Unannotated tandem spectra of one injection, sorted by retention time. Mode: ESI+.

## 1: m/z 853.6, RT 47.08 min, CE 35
{"mzs": [529.6, 540.7, 561.3, 568.5, 569.7, 609.3, 627.7, 731.4, 733.5, 764.3, 765.5, 817.0, 834.3, 835.6], "intensities": [279, 570, 999, 297, 351, 300, 298, 493, 374, 291, 363, 370, 316, 718]}

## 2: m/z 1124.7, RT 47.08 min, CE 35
{"mzs": [864.5, 899.5, 994.6, 995.6, 1038.6, 1062.7, 1065.6, 1066.6, 1067.5, 1096.6, 1105.7, 1106.6], "intensities": [22, 14, 26, 70, 40, 16, 164, 999, 13, 44, 41, 246]}

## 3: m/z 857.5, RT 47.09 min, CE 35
{"mzs": [347.2, 371.1, 481.2, 533.3, 534.3, 535.3, 565.2, 566.2, 695.4, 773.4, 827.4], "intensities": [26, 10, 29, 999, 30, 19, 812, 36, 56, 44, 18]}

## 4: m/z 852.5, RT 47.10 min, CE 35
{"mzs": [539.4, 571.6, 623.2, 641.2, 655.6, 672.7, 731.5, 732.5, 763.4, 764.5, 794.1, 816.5, 833.5, 834.5], "intensities": [207, 166, 342, 411, 236, 293, 357, 357, 999, 470, 206, 154, 498, 348]}

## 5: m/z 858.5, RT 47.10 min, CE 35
{"mzs": [347.2, 371.2, 481.1, 533.3, 534.3, 535.3, 565.2, 566.3, 695.5, 696.5, 773.5, 774.4, 827.4, 828.5], "intensities": [31, 13, 20, 999, 559, 40, 725, 517, 24, 37, 38, 21, 19, 25]}

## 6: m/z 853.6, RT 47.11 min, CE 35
{"mzs": [371.2, 525.4, 554.4, 561.2, 571.4, 627.3, 674.3, 733.6, 764.5, 765.6, 817.3, 821.0, 825.2, 835.4], "intensities": [181, 181, 139, 999, 259, 539, 384, 219, 280, 217, 287, 389, 168, 298]}

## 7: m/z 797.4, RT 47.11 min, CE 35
{"mzs": [377.2, 435.3, 447.2, 449.2, 477.3, 505.2, 506.2, 533.2, 534.2, 565.4, 611.4, 612.2, 659.5, 671.3], "intensities": [14, 17, 14, 173, 154, 999, 127, 544, 55, 23, 51, 14, 19, 17]}

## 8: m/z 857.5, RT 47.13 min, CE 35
{"mzs": [315.2, 347.2, 403.3, 533.3, 534.2, 535.4, 565.2, 566.3, 659.4, 677.4, 695.4, 773.4, 827.4], "intensities": [16, 43, 10, 999, 25, 20, 841, 31, 11, 12, 54, 17, 30]}

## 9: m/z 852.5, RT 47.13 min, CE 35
{"mzs": [438.6, 539.3, 571.4, 623.4, 640.3, 641.3, 655.3, 672.6, 731.4, 763.5, 764.4, 785.2, 833.5, 834.5], "intensities": [205, 187, 214, 629, 268, 434, 375, 197, 224, 999, 420, 281, 304, 450]}

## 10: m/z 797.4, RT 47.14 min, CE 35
{"mzs": [305.2, 347.4, 449.2, 450.3, 461.2, 477.3, 505.2, 506.3, 533.2, 534.3, 565.3, 611.3, 659.3, 737.5], "intensities": [15, 14, 169, 20, 14, 92, 999, 105, 276, 32, 20, 37, 18, 16]}

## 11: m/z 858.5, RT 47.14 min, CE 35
{"mzs": [347.2, 482.2, 533.2, 534.3, 535.3, 536.4, 565.3, 566.3, 695.4, 696.5, 732.4, 773.3, 827.4, 828.4], "intensities": [38, 12, 999, 556, 27, 19, 855, 490, 28, 28, 12, 15, 42, 28]}

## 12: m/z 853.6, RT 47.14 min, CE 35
{"mzs": [525.2, 561.2, 571.4, 586.2, 593.4, 624.2, 627.4, 655.3, 765.6, 795.8, 802.0, 808.5, 817.2, 835.3], "intensities": [300, 793, 288, 290, 288, 417, 999, 466, 604, 554, 480, 365, 533, 578]}

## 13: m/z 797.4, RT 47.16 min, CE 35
{"mzs": [377.1, 449.2, 450.1, 461.3, 477.3, 505.2, 506.3, 533.2, 534.2, 565.4, 577.3, 611.4, 612.3, 737.5], "intensities": [12, 162, 22, 13, 82, 999, 122, 170, 20, 18, 23, 39, 11, 13]}

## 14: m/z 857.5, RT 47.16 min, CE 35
{"mzs": [315.3, 347.2, 403.4, 481.2, 533.2, 534.1, 535.3, 565.3, 566.3, 659.5, 677.4, 695.5, 773.3, 827.5], "intensities": [11, 24, 12, 16, 999, 46, 33, 953, 36, 20, 14, 45, 18, 30]}

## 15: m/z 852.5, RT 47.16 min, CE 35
{"mzs": [539.3, 561.2, 592.3, 623.5, 626.4, 641.3, 655.6, 673.2, 731.6, 734.4, 763.3, 764.5, 833.6, 834.5], "intensities": [359, 394, 324, 643, 369, 583, 308, 346, 999, 299, 815, 633, 395, 613]}

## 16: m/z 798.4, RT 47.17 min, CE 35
{"mzs": [449.2, 450.3, 461.2, 477.3, 478.3, 505.2, 506.2, 507.3, 533.3, 534.2, 565.3, 566.4, 611.4, 612.2], "intensities": [182, 58, 16, 69, 30, 999, 485, 51, 97, 54, 20, 17, 28, 22]}

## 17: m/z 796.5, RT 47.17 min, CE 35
{"mzs": [315.1, 399.3, 435.2, 449.2, 461.3, 477.2, 505.3, 533.2, 565.3, 611.2, 653.3, 659.5, 671.3, 737.4], "intensities": [14, 13, 13, 201, 18, 81, 999, 87, 31, 38, 11, 14, 24, 14]}

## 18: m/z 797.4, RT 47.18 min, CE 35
{"mzs": [435.3, 449.3, 450.3, 461.2, 477.2, 505.2, 506.3, 533.3, 565.3, 583.4, 611.3, 659.3, 671.4], "intensities": [10, 155, 12, 20, 84, 999, 127, 59, 30, 10, 40, 10, 16]}

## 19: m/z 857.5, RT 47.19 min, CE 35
{"mzs": [347.2, 371.3, 403.2, 481.4, 533.3, 534.4, 535.4, 565.2, 566.4, 639.5, 659.3, 695.4, 773.5, 827.3], "intensities": [32, 15, 15, 18, 938, 35, 26, 999, 36, 12, 44, 47, 18, 21]}

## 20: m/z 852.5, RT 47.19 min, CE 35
{"mzs": [525.3, 539.1, 553.2, 561.1, 569.5, 623.3, 655.4, 672.9, 763.5, 764.5, 794.3, 816.6, 833.5, 834.5], "intensities": [321, 230, 527, 357, 240, 378, 347, 228, 979, 999, 288, 655, 792, 308]}

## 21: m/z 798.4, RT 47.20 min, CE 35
{"mzs": [449.2, 450.4, 461.3, 477.2, 478.2, 505.2, 506.2, 507.2, 533.2, 534.3, 565.2, 611.3, 612.4, 671.3], "intensities": [169, 35, 13, 62, 17, 999, 254, 17, 64, 15, 23, 34, 11, 12]}

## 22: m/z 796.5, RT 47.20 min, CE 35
{"mzs": [305.3, 431.2, 435.1, 449.2, 461.4, 477.3, 505.3, 507.3, 533.3, 565.3, 611.3, 653.5, 659.2, 737.3], "intensities": [13, 12, 14, 190, 19, 74, 999, 14, 66, 25, 33, 15, 13, 16]}

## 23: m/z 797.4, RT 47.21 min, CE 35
{"mzs": [347.3, 435.5, 449.2, 450.2, 461.3, 477.2, 505.2, 506.2, 509.3, 533.3, 565.3, 611.3, 653.5, 659.3], "intensities": [11, 11, 181, 14, 18, 55, 999, 138, 11, 48, 35, 36, 12, 17]}

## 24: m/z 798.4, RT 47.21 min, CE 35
{"mzs": [449.2, 450.2, 461.2, 477.2, 478.3, 505.2, 506.2, 507.3, 533.4, 534.4, 565.4, 611.3, 612.3, 671.4], "intensities": [167, 72, 16, 59, 31, 999, 465, 43, 41, 17, 13, 28, 25, 13]}

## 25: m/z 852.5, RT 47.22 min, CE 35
{"mzs": [539.3, 555.7, 569.4, 570.3, 571.4, 623.2, 626.3, 673.2, 731.6, 732.4, 750.7, 763.4, 764.3, 834.5], "intensities": [648, 185, 179, 145, 274, 362, 142, 264, 134, 403, 121, 459, 999, 991]}

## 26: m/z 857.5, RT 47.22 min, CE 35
{"mzs": [315.3, 347.2, 481.2, 533.3, 534.3, 535.3, 565.2, 566.2, 639.3, 659.4, 677.5, 695.5, 773.4, 827.4], "intensities": [13, 26, 15, 903, 30, 38, 999, 40, 15, 50, 21, 62, 33, 32]}

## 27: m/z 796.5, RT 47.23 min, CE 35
{"mzs": [315.2, 449.2, 461.3, 465.2, 477.3, 505.2, 507.2, 533.4, 565.3, 611.3, 653.5, 659.4, 671.3, 737.5], "intensities": [13, 182, 13, 13, 73, 999, 12, 63, 25, 52, 17, 13, 18, 13]}

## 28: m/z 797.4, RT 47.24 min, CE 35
{"mzs": [347.2, 435.1, 449.2, 461.3, 477.3, 478.2, 505.2, 506.1, 533.2, 565.3, 566.3, 579.3, 611.3, 659.3], "intensities": [18, 15, 187, 18, 67, 16, 999, 127, 47, 27, 13, 15, 37, 15]}

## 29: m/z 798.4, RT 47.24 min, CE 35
{"mzs": [347.3, 449.2, 450.3, 461.3, 477.2, 478.2, 505.2, 506.2, 507.3, 533.2, 534.4, 565.3, 611.2, 612.2], "intensities": [11, 158, 49, 15, 67, 24, 999, 326, 27, 50, 20, 16, 28, 13]}

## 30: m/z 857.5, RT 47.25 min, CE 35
{"mzs": [315.3, 347.2, 403.4, 533.2, 534.3, 535.3, 565.3, 566.2, 659.3, 677.4, 695.4, 773.5, 774.4, 827.4], "intensities": [12, 28, 22, 827, 27, 28, 999, 35, 52, 16, 53, 34, 11, 16]}

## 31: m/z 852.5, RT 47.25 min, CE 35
{"mzs": [539.2, 540.3, 554.3, 561.3, 623.4, 629.4, 757.6, 763.4, 764.3, 765.5, 794.4, 817.0, 819.7, 834.6], "intensities": [209, 178, 74, 155, 95, 67, 64, 216, 999, 91, 145, 70, 66, 598]}

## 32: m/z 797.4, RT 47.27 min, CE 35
{"mzs": [315.2, 449.2, 461.3, 477.2, 505.2, 506.3, 533.2, 534.2, 553.4, 565.3, 589.4, 603.4, 611.3, 737.5], "intensities": [15, 158, 16, 71, 999, 130, 71, 13, 13, 16, 12, 12, 35, 12]}

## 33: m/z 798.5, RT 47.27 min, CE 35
{"mzs": [449.2, 450.2, 461.2, 477.2, 478.3, 505.3, 506.2, 507.3, 533.3, 534.2, 565.3, 566.3, 611.2, 612.3], "intensities": [177, 61, 16, 59, 24, 999, 441, 34, 65, 32, 18, 15, 23, 22]}

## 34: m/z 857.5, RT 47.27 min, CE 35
{"mzs": [347.3, 403.4, 481.2, 533.3, 534.3, 535.3, 565.2, 566.2, 639.4, 659.3, 677.4, 695.4, 773.4, 827.5], "intensities": [27, 13, 13, 772, 30, 29, 999, 37, 21, 39, 20, 76, 63, 23]}

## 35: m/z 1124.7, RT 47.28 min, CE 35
{"mzs": [863.4, 864.5, 994.6, 995.5, 1037.8, 1038.7, 1062.7, 1065.6, 1066.6, 1067.5, 1095.7, 1096.7, 1105.6, 1106.6], "intensities": [13, 19, 39, 70, 23, 31, 20, 438, 999, 16, 20, 39, 116, 257]}

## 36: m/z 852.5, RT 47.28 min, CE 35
{"mzs": [539.4, 540.4, 553.5, 554.3, 561.2, 722.5, 732.5, 736.2, 752.5, 763.3, 764.4, 794.5, 834.4, 835.3], "intensities": [109, 122, 112, 94, 131, 52, 54, 53, 102, 100, 999, 53, 561, 117]}

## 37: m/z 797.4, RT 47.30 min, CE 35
{"mzs": [305.2, 449.2, 450.3, 461.4, 477.2, 478.2, 505.2, 506.2, 533.2, 565.3, 611.3, 659.3, 671.4, 779.6], "intensities": [12, 147, 21, 13, 59, 12, 999, 135, 102, 26, 35, 21, 13, 12]}

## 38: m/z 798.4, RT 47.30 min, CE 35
{"mzs": [449.2, 450.2, 477.2, 478.3, 505.2, 506.2, 507.3, 533.3, 534.4, 565.2, 566.3, 611.2, 612.3, 672.4], "intensities": [129, 51, 83, 32, 999, 368, 27, 114, 58, 15, 14, 29, 14, 11]}

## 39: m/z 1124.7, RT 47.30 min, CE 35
{"mzs": [863.5, 864.4, 898.5, 899.6, 994.5, 995.6, 1037.5, 1038.6, 1065.6, 1066.6, 1095.6, 1096.7, 1105.5, 1106.6], "intensities": [16, 22, 15, 14, 38, 74, 14, 36, 525, 999, 14, 38, 108, 257]}

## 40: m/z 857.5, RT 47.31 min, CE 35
{"mzs": [347.3, 403.3, 481.2, 533.3, 535.2, 565.3, 566.4, 601.3, 639.4, 659.4, 695.4, 773.3, 825.6, 827.6], "intensities": [20, 20, 20, 866, 33, 999, 26, 22, 25, 43, 112, 115, 26, 32]}

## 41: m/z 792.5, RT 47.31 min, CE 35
{"mzs": [465.4, 499.4, 509.3, 515.3, 595.5, 611.5, 613.1, 680.2, 694.5, 739.2, 757.3, 764.1, 773.9, 774.7], "intensities": [51, 47, 105, 51, 292, 51, 201, 63, 84, 110, 999, 73, 72, 191]}

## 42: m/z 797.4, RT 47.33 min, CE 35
{"mzs": [449.2, 450.1, 461.3, 477.3, 505.2, 506.2, 531.2, 533.2, 534.2, 565.3, 611.4, 653.4, 671.4, 779.4], "intensities": [141, 18, 14, 80, 999, 119, 10, 197, 22, 17, 23, 12, 18, 10]}

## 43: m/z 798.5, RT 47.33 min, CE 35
{"mzs": [449.2, 450.3, 477.2, 478.3, 505.2, 506.2, 507.2, 531.3, 533.2, 534.3, 565.3, 566.4, 611.3, 612.3], "intensities": [143, 58, 66, 29, 999, 452, 35, 10, 207, 91, 12, 10, 23, 13]}

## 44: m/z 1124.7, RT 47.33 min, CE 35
{"mzs": [863.6, 864.5, 994.5, 995.6, 1037.8, 1038.7, 1062.6, 1065.6, 1066.6, 1067.5, 1095.7, 1096.7, 1105.7, 1106.6], "intensities": [12, 20, 31, 69, 15, 36, 17, 371, 999, 14, 19, 37, 86, 264]}

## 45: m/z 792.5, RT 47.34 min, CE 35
{"mzs": [348.6, 374.3, 487.2, 492.8, 493.4, 592.2, 595.2, 613.0, 662.3, 739.3, 757.2, 773.9, 774.6, 775.3], "intensities": [78, 61, 112, 52, 84, 49, 160, 248, 82, 79, 999, 78, 211, 208]}

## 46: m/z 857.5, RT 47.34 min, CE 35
{"mzs": [347.4, 481.2, 533.3, 534.3, 535.3, 565.3, 566.2, 639.5, 659.3, 677.3, 695.4, 773.3, 774.3, 825.5], "intensities": [40, 17, 960, 30, 27, 999, 47, 30, 32, 22, 102, 132, 20, 25]}

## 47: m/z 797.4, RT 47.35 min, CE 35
{"mzs": [315.3, 449.2, 450.3, 477.2, 505.3, 506.2, 531.4, 533.3, 534.4, 565.3, 611.4, 671.4], "intensities": [11, 123, 11, 71, 999, 89, 10, 283, 17, 12, 29, 11]}

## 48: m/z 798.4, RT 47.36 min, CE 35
{"mzs": [449.2, 450.2, 477.2, 478.3, 505.2, 506.2, 507.2, 523.2, 533.2, 534.3, 535.3, 565.3, 611.3, 612.3], "intensities": [123, 59, 81, 41, 999, 529, 43, 14, 326, 209, 12, 14, 13, 16]}

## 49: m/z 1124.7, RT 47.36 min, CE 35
{"mzs": [863.6, 864.5, 949.7, 994.5, 995.6, 1037.9, 1038.7, 1062.6, 1065.6, 1066.6, 1067.5, 1096.6, 1105.6, 1106.6], "intensities": [17, 18, 14, 41, 74, 24, 39, 18, 408, 999, 14, 36, 87, 270]}

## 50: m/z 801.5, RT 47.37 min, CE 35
{"mzs": [333.2, 439.3, 453.1, 491.2, 492.4, 507.2, 551.3, 639.4, 689.3, 703.4, 719.3], "intensities": [51, 11, 45, 999, 16, 20, 361, 14, 48, 128, 15]}

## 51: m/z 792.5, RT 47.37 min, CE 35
{"mzs": [487.3, 493.3, 595.0, 595.7, 613.2, 649.2, 662.4, 680.0, 756.4, 757.3, 758.3, 760.1, 774.2, 775.0], "intensities": [60, 60, 101, 67, 359, 80, 166, 57, 59, 999, 110, 186, 145, 264]}

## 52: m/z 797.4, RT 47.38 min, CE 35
{"mzs": [449.2, 450.2, 461.2, 477.2, 478.2, 505.2, 506.3, 533.2, 534.2, 565.3, 611.2, 635.3, 659.4, 779.4], "intensities": [113, 10, 15, 95, 11, 999, 95, 376, 39, 15, 23, 11, 10, 13]}

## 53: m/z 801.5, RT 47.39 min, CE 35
{"mzs": [333.3, 439.1, 453.3, 491.3, 492.3, 507.7, 551.3, 639.3, 689.3, 703.4, 719.4], "intensities": [42, 17, 57, 999, 22, 19, 357, 16, 40, 143, 15]}

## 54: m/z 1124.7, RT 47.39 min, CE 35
{"mzs": [863.6, 864.5, 994.6, 995.6, 1037.9, 1038.7, 1062.7, 1065.6, 1066.6, 1067.5, 1095.6, 1096.7, 1105.6, 1106.6], "intensities": [15, 19, 36, 58, 20, 43, 14, 414, 999, 16, 16, 30, 89, 270]}

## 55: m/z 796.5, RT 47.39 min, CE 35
{"mzs": [449.2, 461.3, 477.2, 503.3, 505.2, 533.2, 565.3, 577.3, 579.3, 611.3, 653.4, 659.4, 737.5], "intensities": [138, 14, 100, 12, 999, 457, 10, 10, 11, 28, 12, 15, 14]}

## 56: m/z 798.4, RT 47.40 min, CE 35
{"mzs": [449.2, 450.3, 477.2, 478.2, 505.2, 506.2, 507.3, 533.3, 534.3, 565.3, 611.2, 779.4], "intensities": [105, 23, 73, 28, 999, 319, 11, 425, 138, 11, 16, 11]}

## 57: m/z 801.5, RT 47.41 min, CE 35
{"mzs": [333.4, 439.2, 453.2, 469.3, 491.3, 492.3, 551.2, 639.3, 689.3, 703.3, 719.3], "intensities": [40, 21, 54, 11, 999, 30, 329, 17, 38, 132, 19]}

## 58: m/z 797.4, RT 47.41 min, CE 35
{"mzs": [449.2, 450.2, 461.4, 477.2, 489.3, 503.4, 505.2, 506.2, 532.6, 533.3, 534.4, 565.3, 611.3, 779.3], "intensities": [121, 11, 14, 79, 11, 11, 999, 91, 32, 479, 47, 15, 25, 19]}

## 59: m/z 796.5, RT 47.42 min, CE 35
{"mzs": [449.3, 461.2, 477.2, 489.3, 503.3, 505.2, 531.2, 533.2, 565.3, 583.4, 611.3, 671.3, 737.5, 779.5], "intensities": [123, 12, 116, 11, 19, 999, 11, 489, 19, 11, 28, 12, 11, 13]}

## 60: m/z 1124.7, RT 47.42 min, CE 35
{"mzs": [863.5, 864.5, 994.6, 995.6, 1037.5, 1038.7, 1062.7, 1065.7, 1066.6, 1067.5, 1095.7, 1096.7, 1105.7, 1106.6], "intensities": [16, 20, 34, 77, 19, 39, 19, 539, 999, 24, 17, 35, 100, 266]}

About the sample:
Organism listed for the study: Arabidopsis thaliana
Mass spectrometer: LTQ-FT (Thermo Fisher Scientific)
This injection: isolate: KDRI2022_SE20_AT0001; organism: Arabidopsis thaliana; tissue: leaf; genotype: wild-type
Data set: Arabidopsis thaliana leaf metabolite analysis for a software test
